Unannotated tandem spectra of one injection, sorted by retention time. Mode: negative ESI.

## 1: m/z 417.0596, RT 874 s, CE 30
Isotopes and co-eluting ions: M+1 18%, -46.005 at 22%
69.9295|11.74%
185.0602|7.06%
228.9874|2.74%
259.0753|3.05%
261.0920|25.37%
262.0956|4.67%
272.9971|2.60%
288.9922|3.26%
290.9875|8.08%
293.0036|3.05%
294.9732|2.42%
305.0796|11.45%
306.9804|2.37%
328.9823|3.11%
336.9927|6.88%
345.0735|45.56%
346.0794|4.00%
349.0724|31.59%
350.0769|4.32%
356.9749|29.44%
359.0944|5.97%
371.0538|100.00%
372.0574|12.35%
376.9846|19.18%
389.0596|14.00%
390.0664|4.05%
396.9841|15.72%
399.0452|2.76%

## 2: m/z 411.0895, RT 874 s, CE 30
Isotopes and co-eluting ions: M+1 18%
68.9944|7.39%
93.0332|10.20%
112.9840|10.78%
154.1026|6.93%
185.0602|24.38%
191.8159|6.56%
192.7871|6.09%
192.9879|7.38%
254.9871|19.57%
259.0753|22.79%
261.0926|100.00%
262.0956|8.43%
302.9845|8.99%
303.2949|6.54%
304.9843|46.92%
322.9979|7.36%
330.9836|26.03%
349.0724|88.23%
350.0769|15.60%
350.9825|49.07%
370.9941|39.55%
389.2784|6.84%
390.9744|39.53%

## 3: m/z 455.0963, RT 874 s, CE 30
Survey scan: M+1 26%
93.0332|7.52%
168.9892|2.06%
185.0601|17.81%
186.0624|2.55%
259.0755|16.06%
261.0924|74.17%
262.0966|10.37%
278.9849|3.63%
290.9874|10.59%
305.0810|39.06%
306.0845|7.28%
310.9917|12.76%
328.9815|15.39%
331.0007|7.37%
349.0724|100.00%
350.0760|21.73%
354.9800|4.54%
368.9817|2.60%
374.9855|11.60%
394.9826|13.17%
414.9777|18.66%
434.9921|9.96%

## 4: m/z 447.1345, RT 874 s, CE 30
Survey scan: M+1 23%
68.9939|1.42%
72.8790|1.22%
74.9947|0.84%
96.9677|3.17%
111.0943|0.87%
112.9840|1.63%
242.9847|1.32%
282.9967|1.57%
300.9885|1.60%
320.9976|1.43%
322.9924|2.86%
338.9845|1.10%
340.9824|2.83%
346.9850|2.74%
358.9912|1.47%
366.9865|3.12%
378.9753|1.45%
386.9865|3.54%
398.9847|1.21%
400.9948|4.60%
403.0138|1.19%
404.0133|1.29%
406.9796|4.33%
426.9785|4.67%
447.1372|100.00%

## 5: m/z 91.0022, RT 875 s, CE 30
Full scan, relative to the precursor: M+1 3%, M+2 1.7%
55.5223|18.58%
67.2141|23.70%
69.1294|24.77%
70.2674|100.00%

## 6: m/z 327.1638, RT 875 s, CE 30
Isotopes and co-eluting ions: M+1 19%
136.9081|1.23%
142.1678|0.90%
146.9377|3.95%
238.9929|1.02%
242.9843|9.01%
266.9845|4.05%
278.9849|1.66%
287.0126|1.43%
306.9804|3.93%
309.2065|1.71%
327.1618|100.00%

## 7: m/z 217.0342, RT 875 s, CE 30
86.0087|5.82%
87.0053|5.62%
115.9185|0.78%
143.0352|0.86%
144.0314|2.45%
152.9963|0.64%
171.0307|2.24%
172.0258|6.41%
176.9953|0.83%
197.0011|1.08%
199.0228|1.52%
200.0199|3.33%
217.0335|100.00%

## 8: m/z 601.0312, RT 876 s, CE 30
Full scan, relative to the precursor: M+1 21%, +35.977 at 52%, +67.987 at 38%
75.9970|15.72%
93.8868|15.38%
144.0842|15.27%
219.1936|14.83%
304.9853|18.92%
376.9819|64.50%
386.7484|18.21%
390.9814|18.31%
396.9867|100.00%
416.9927|92.33%
436.9997|56.84%
460.9837|16.72%

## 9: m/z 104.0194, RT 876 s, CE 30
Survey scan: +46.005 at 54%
66.4354|54.34%
70.9121|100.00%
79.9274|51.43%
96.5767|53.20%
97.5664|50.26%
97.7165|75.94%

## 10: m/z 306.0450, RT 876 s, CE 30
71.0125|3.43%
130.0156|13.12%
131.0126|18.82%
173.0277|9.96%
174.0226|92.63%
175.0197|100.00%
185.0605|11.74%
217.0334|6.09%
218.0316|4.44%
219.0274|2.56%
220.9836|2.97%
240.9888|2.29%
243.0314|4.59%
244.0255|10.46%
245.0237|5.12%
259.0753|2.83%
261.0925|18.80%
262.0388|18.14%
263.0341|8.86%
264.9890|2.94%
266.9842|16.16%
283.7704|2.18%
287.0400|23.73%
288.0344|72.17%
289.0297|27.32%

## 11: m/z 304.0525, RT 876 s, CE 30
78.9576|4.24%
92.9949|4.49%
129.0202|6.51%
130.0156|14.09%
131.0126|5.55%
145.0272|7.40%
154.9919|8.28%
158.9784|4.25%
172.0301|14.15%
173.0274|74.46%
174.0225|100.00%
175.0198|17.33%
181.0089|8.69%
185.0602|14.10%
215.0726|7.68%
216.9880|10.29%
220.9836|8.51%
242.0319|6.34%
243.0314|11.90%
244.9837|11.22%
259.0753|6.36%
260.0431|4.67%
261.0921|38.65%
264.9856|18.58%
282.9787|10.22%
284.9941|5.59%
286.0422|41.43%
287.0359|59.62%

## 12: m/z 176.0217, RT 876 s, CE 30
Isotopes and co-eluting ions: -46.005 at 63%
92.9941|13.48%
113.0010|16.17%
118.9652|12.23%
130.0156|5.04%
131.0126|5.37%
146.9595|100.00%
147.9634|6.02%
148.9655|2.06%
156.9895|2.50%
160.9762|11.61%
176.0204|6.81%

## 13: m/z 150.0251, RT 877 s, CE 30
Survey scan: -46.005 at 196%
78.9989|2.62%
92.9278|5.51%
93.8980|2.02%
94.9247|2.95%
103.0228|2.21%
104.0198|46.70%
105.0160|100.00%
122.9517|2.67%
130.0154|8.94%
131.0125|14.11%

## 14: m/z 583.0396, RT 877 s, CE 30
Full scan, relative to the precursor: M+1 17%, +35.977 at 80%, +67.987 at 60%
78.9071|16.58%
112.9840|19.13%
117.1042|15.09%
174.0487|17.22%
343.8914|17.92%
352.9838|28.27%
358.9912|76.32%
374.9834|21.90%
376.9888|24.89%
378.9958|87.30%
390.9814|22.67%
399.0022|100.00%
402.9831|29.25%
416.9803|23.97%
418.9742|25.81%
422.9968|20.67%
434.9964|24.11%
436.9997|19.97%
442.9873|32.96%
462.9899|27.51%
482.9958|28.08%
502.9872|36.50%
510.3533|21.45%
523.0068|23.01%
563.0237|23.57%

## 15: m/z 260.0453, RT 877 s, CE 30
128.0238|4.60%
129.0201|55.96%
130.0156|100.00%
131.0126|24.33%
146.9377|3.01%
154.9919|2.55%
174.9978|2.32%
216.0391|9.58%
217.0333|26.49%
218.0317|8.65%
242.0353|6.56%
243.0316|12.79%
260.0469|8.25%

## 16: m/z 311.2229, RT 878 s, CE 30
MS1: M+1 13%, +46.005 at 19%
145.8390|1.48%
155.1079|8.76%
174.9539|2.51%
181.1221|12.01%
183.1011|6.29%
190.8719|1.38%
199.1348|3.18%
223.0703|1.57%
227.1644|1.86%
271.0016|3.54%
290.9843|9.31%
291.9882|2.02%
293.2130|8.47%
311.2225|100.00%

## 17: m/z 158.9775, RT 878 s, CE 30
86.9923|5.58%
92.9941|4.04%
97.0647|3.14%
102.9871|14.11%
114.9877|20.76%
115.9883|2.40%
116.9277|3.16%
130.0156|36.45%
131.0125|100.00%
131.9831|7.67%
149.0241|2.13%

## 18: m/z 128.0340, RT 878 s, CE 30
57.0195|15.84%
57.7851|15.03%
58.7670|15.22%
71.5192|32.42%
74.4805|14.38%
86.7765|17.58%
118.1984|16.87%
128.0345|100.00%

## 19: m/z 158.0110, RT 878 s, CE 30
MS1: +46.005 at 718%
70.9977|4.32%
86.9923|5.92%
89.0227|2.45%
92.9941|4.56%
97.0647|4.07%
102.9872|10.89%
105.0161|2.49%
113.0592|2.16%
114.9877|20.54%
129.0201|9.53%
130.0156|90.58%
131.0126|100.00%
144.9974|3.33%
149.0224|3.72%
158.0111|24.54%

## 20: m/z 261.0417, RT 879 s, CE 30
129.0201|26.39%
130.0156|100.00%
131.0125|60.11%
216.0364|2.59%
217.0334|16.92%
218.0315|24.17%
219.0273|3.15%
243.0316|10.25%
244.0264|9.27%
261.0403|11.04%

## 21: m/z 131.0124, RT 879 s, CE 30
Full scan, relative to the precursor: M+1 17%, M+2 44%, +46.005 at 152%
87.0439|49.85%
104.0138|50.24%
115.9197|100.00%

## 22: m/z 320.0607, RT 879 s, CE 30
130.0156|23.89%
131.0126|26.32%
146.9596|24.77%
174.0224|100.00%
175.0196|95.12%
188.0399|55.37%
189.0337|68.99%
204.9886|22.39%
214.9918|24.84%
232.9830|24.55%
234.9996|16.70%
236.9940|21.28%
238.9929|14.92%
252.7618|14.92%
254.9872|38.40%
258.0461|17.30%
259.0002|17.90%
260.1545|13.22%
260.9964|22.35%
278.9849|31.49%
288.0346|32.81%
289.0294|15.67%
293.1749|32.59%
298.9925|39.23%
301.0529|40.26%
302.0522|91.99%
303.0495|27.12%

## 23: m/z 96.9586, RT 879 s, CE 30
69.5743|12.83%
78.9576|90.77%
79.9559|5.36%
96.9586|100.00%

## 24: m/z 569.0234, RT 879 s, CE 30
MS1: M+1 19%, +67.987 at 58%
136.0401|18.12%
149.0690|15.94%
151.0654|18.33%
334.9891|16.97%
339.2629|18.60%
364.9794|85.40%
378.9823|25.29%
384.9860|100.00%
402.9754|23.73%
404.9919|77.54%
408.9884|19.97%
425.0008|39.38%
428.9841|28.42%
462.3857|17.80%
469.0004|32.96%
488.9810|22.68%
509.0000|21.75%
547.2089|19.84%

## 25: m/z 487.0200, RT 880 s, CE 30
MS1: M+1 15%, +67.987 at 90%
59.0823|12.73%
108.8434|12.41%
112.9829|13.66%
168.9892|13.84%
183.9099|17.69%
247.0000|14.90%
266.9845|20.96%
286.9896|16.02%
302.9845|38.70%
310.9935|19.73%
316.9826|32.96%
322.9916|100.00%
338.9904|25.37%
340.9800|73.78%
342.9981|69.63%
363.0052|31.84%
366.9865|45.48%
380.9846|14.61%
386.9938|60.01%
406.9818|64.31%
426.9758|91.02%
446.9875|63.67%
466.9839|45.43%

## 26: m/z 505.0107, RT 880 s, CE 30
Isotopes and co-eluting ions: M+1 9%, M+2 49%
236.7485|10.27%
255.9010|18.24%
266.9845|13.27%
286.2256|11.33%
287.0173|11.54%
340.9805|100.00%
354.9800|14.51%
356.9803|10.66%
358.9912|11.83%
360.9910|67.38%
376.9819|24.89%
378.9823|12.03%
380.9987|39.53%
384.9869|20.54%
394.9935|12.13%
396.9816|19.93%
404.9855|31.49%
424.9925|39.82%
444.9927|26.20%
464.9898|38.38%
475.4535|11.41%
484.9955|24.39%

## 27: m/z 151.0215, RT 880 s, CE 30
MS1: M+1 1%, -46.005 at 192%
92.9278|5.00%
94.9256|2.54%
104.0196|16.82%
105.0161|100.00%
122.9517|2.19%
130.0156|3.48%
131.0127|11.92%

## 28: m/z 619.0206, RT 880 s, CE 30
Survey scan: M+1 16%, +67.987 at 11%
414.9812|100.00%
434.9840|78.61%
454.9969|50.98%
475.0015|15.93%

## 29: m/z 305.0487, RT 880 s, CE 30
120.1080|2.29%
129.0202|2.42%
130.0154|14.39%
131.0126|7.86%
144.0318|2.16%
145.0288|2.79%
154.9919|3.94%
158.9803|2.03%
173.0271|38.06%
174.0225|100.00%
175.0196|46.56%
181.0066|3.00%
201.0137|3.65%
216.9880|4.98%
220.9836|6.79%
224.9977|3.02%
243.0314|5.89%
244.0262|11.30%
244.9828|10.30%
261.0441|8.86%
262.0390|14.49%
264.9867|11.44%
284.9941|7.98%
286.0420|7.24%
287.0399|53.27%
288.0341|50.73%

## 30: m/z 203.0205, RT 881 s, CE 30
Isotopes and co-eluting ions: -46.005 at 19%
129.0201|5.86%
130.0157|17.85%
157.0138|33.01%
158.0113|100.00%
159.9542|3.93%
182.9862|2.22%

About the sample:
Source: Homo sapiens
Acquired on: Agilent 6545 QTOF
Genotype: control (empty vector)
Extract: 80% methanol
Material: breast cancer cells
Strain: MDA-MB-231
Sample: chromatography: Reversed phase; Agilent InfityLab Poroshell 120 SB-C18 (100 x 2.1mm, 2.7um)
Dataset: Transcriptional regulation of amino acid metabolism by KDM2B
